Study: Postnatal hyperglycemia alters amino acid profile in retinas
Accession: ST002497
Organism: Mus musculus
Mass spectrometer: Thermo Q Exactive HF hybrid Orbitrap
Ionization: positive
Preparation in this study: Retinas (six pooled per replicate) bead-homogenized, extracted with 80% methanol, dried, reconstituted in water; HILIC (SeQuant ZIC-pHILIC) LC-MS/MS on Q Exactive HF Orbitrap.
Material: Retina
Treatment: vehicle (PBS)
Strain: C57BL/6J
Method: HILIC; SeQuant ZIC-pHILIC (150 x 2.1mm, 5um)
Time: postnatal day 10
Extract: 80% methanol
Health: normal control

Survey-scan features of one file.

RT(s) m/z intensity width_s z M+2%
344 85.077 4.2e4 14 - -
344 213.094 4.0e4 12 - -
344 186.934 3.6e4 18 - -
344 117.103 3.1e4 13 - -
344 252.244 3.0e4 17 - -
346 267.944 2.0e5 17 - -
346 268.264 1.7e5 7 - -
346 268.030 1.2e5 18 - -
346 232.092 1.1e5 9 - -
346 268.419 1.0e5 12 - -
346 269.314 1.0e5 17 - -
346 178.072 7.3e4 24 - -
346 177.088 6.9e4 36 - -
346 346.081 5.6e4 31 - -
346 876.318 4.5e4 13 - -
346 353.426 4.1e4 31 - -
346 133.841 3.6e4 25 - -
346 142.123 3.6e4 39 - -
346 267.707 3.5e4 9 - -
346 115.404 3.0e4 26 - -
347 267.863 1.5e5 13 - -
347 266.893 8.3e4 16 - -
347 557.183 7.8e4 20 - -
347 269.323 6.9e4 10 - -
347 236.073 6.6e4 9 - -
347 461.617 4.9e4 26 - -
349 212.102 1.4e5 15 - -
349 293.104 1.3e5 21 - -
349 67.151 1.1e5 20 - -
349 266.901 1.0e5 21 - -
349 276.107 9.9e4 38 - -
349 111.056 9.6e4 125 - -
349 364.269 8.7e4 51 - -
349 268.408 6.4e4 8 - -
349 450.055 4.8e4 32 - -
349 226.191 4.5e4 17 - -
349 157.077 3.9e4 16 - -
349 542.190 3.9e4 8 - -
349 215.076 3.6e4 12 - -
349 876.119 3.5e4 11 - -
349 135.053 3.1e4 15 - -
349 133.049 3.0e4 18 - -
349 100.530 2.9e4 18 - -
350 136.090 2.1e5 15 - -
350 267.866 1.9e5 12 - -
350 271.598 1.5e5 18 - -
350 309.130 1.2e5 16 - -
350 267.786 1.2e5 12 - -
350 160.062 1.1e5 21 - -
350 128.071 9.3e4 54 - -
350 257.113 8.5e4 21 - -
350 267.798 6.4e4 22 - -
350 213.030 4.5e4 15 - -
350 267.572 4.3e4 13 - -
350 73.029 3.2e4 19 - -
350 71.013 3.0e4 11 - -
351 119.035 2.0e5 22 - -
351 543.186 7.4e4 17 - -
351 109.051 5.8e4 20 - -
351 213.094 3.2e4 18 - -
351 398.063 3.0e4 17 - -
351 178.053 2.9e4 21 - -
353 268.261 2.2e5 15 - -
353 266.893 1.1e5 12 - -
353 269.321 1.0e5 12 - -
353 268.422 9.6e4 26 - -
353 185.111 9.4e4 34 - -
353 267.810 5.2e4 6 - -
353 235.012 4.8e4 20 - -
353 226.193 3.1e4 26 - -
354 136.033 2.0e5 13 - -
354 371.081 1.7e5 34 - -
354 269.183 1.5e5 6 - -
354 133.999 1.4e5 8 - -
354 268.340 1.1e5 16 - -
354 312.068 8.7e4 21 - -
354 164.056 4.7e4 20 - -
354 212.038 4.6e4 33 - -
354 628.311 4.5e4 31 - -
354 904.778 4.4e4 20 - -
354 279.251 4.4e4 24 - -
354 83.047 3.4e4 27 - -
354 268.407 2.9e4 10 - -
355 267.946 1.8e5 17 - -
355 390.088 4.9e4 30 - -
355 628.320 4.9e4 17 - -
355 472.037 4.2e4 21 - -
355 219.134 4.0e4 31 - -
355 461.626 3.3e4 10 - -
355 186.938 3.2e4 9 - -
356 220.176 1.4e5 9 - -
356 177.991 1.0e5 17 - -
356 194.084 9.5e4 25 - -
356 89.025 6.4e4 18 - -
356 268.038 6.1e4 10 - -
356 461.181 5.2e4 15 - -
356 212.150 4.8e4 30 - -
356 186.936 3.3e4 16 - -
358 175.053 3.4e5 19 - -
358 222.790 8.3e4 16 - -
358 179.061 7.5e4 21 - -
358 267.868 7.0e4 13 - -
358 267.788 6.3e4 13 - -
358 157.078 3.6e4 16 - -
359 140.030 1.3e5 19 - -
359 151.116 7.2e4 18 - -
359 139.033 3.1e4 7 - -
360 199.973 7.6e4 19 - -
360 137.031 7.2e4 18 - -
360 209.041 4.0e4 26 - -
362 136.090 2.2e5 15 - -
362 90.018 1.1e5 19 - -
362 135.027 9.2e4 14 - -
362 100.022 7.7e4 16 - -
362 495.200 5.4e4 16 - -
362 135.024 3.8e4 22 - -
362 220.295 3.2e4 9 - -
362 283.955 3.2e4 6 - -
362 113.071 3.2e4 41 - -
362 217.984 3.1e4 14 - -
363 98.072 1.4e5 5 - -
363 134.000 1.4e5 14 - -
363 221.115 9.0e4 8 - -
363 246.170 6.5e4 14 - -
363 140.082 6.0e4 6 - -
363 101.071 5.5e4 6 - -
363 73.077 4.1e4 17 - -
363 84.056 4.0e4 26 - -
363 153.066 3.7e4 6 - -
363 260.161 3.3e4 11 - -
363 128.082 3.1e4 9 - -
364 180.044 3.5e4 26 - -
364 268.419 3.4e4 10 - -
364 155.081 3.1e4 10 - -
365 180.077 4.2e4 13 - -
365 247.111 3.6e4 24 - -
365 279.093 3.2e4 33 - -
367 136.033 2.6e5 11 1 -
367 258.108 9.8e4 23 - -
367 274.164 8.1e4 32 - -
367 234.982 6.6e4 24 - -
367 129.066 4.5e4 85 - -
367 172.133 3.8e4 8 - -
367 72.081 3.8e4 99 - -
367 83.047 3.8e4 18 - -
368 246.114 1.1e5 19 1 -
368 461.210 1.1e5 15 1 -
368 238.107 6.6e4 19 - -
368 453.188 4.7e4 22 - -
368 286.063 3.3e4 19 - -
368 245.118 3.0e4 15 - -
369 264.082 2.5e5 19 - -
369 355.172 1.5e5 14 1 -
369 311.127 9.3e4 19 - -
370 126.066 3.5e5 19 - -
370 184.097 1.9e5 22 - -
370 314.091 1.1e5 18 1 -
370 324.091 7.3e4 18 - -
370 124.040 4.0e4 29 - -
370 323.181 3.2e4 13 - -
370 169.986 3.0e4 12 - -
372 160.097 2.4e5 20 1 -
372 182.056 6.7e4 18 - -
372 304.074 4.4e4 20 - -
372 83.075 3.6e4 93 - -
372 219.940 3.4e4 18 - -
372 164.067 3.1e4 25 - -
373 136.091 2.7e5 17 - -
373 276.126 2.1e5 23 1 -
373 220.057 1.6e5 25 - -
373 271.092 1.1e5 21 - -
373 258.074 9.8e4 22 - -
373 293.074 5.6e4 16 - -
373 346.074 3.0e4 14 - -
374 310.176 4.3e4 27 - -
374 146.117 3.3e4 28 - -
375 74.061 1.3e5 16 - -
375 178.053 1.1e5 19 - -
375 280.133 4.6e4 27 - -
375 114.044 4.0e4 5 - -
375 328.139 3.3e4 33 - -
375 347.149 3.1e4 14 - -
377 333.176 3.1e4 12 - -
377 203.102 3.0e4 20 - -
380 114.056 4.7e4 12 - -
381 115.064 2.2e5 6 - -
381 211.996 1.9e5 17 - -
381 188.054 8.0e4 22 - -
381 138.055 6.4e4 17 - -
381 186.076 6.1e4 21 - -
381 251.989 4.8e4 15 - -
381 167.069 4.8e4 18 - -
381 256.165 3.7e4 47 - -
381 176.092 3.0e4 34 - -
382 114.045 2.6e5 4 - -
382 226.068 5.2e4 18 - -
382 275.075 4.5e4 18 - -
382 166.034 3.8e4 15 - -
382 212.152 3.1e4 11 - -
384 90.056 3.4e5 21 - -
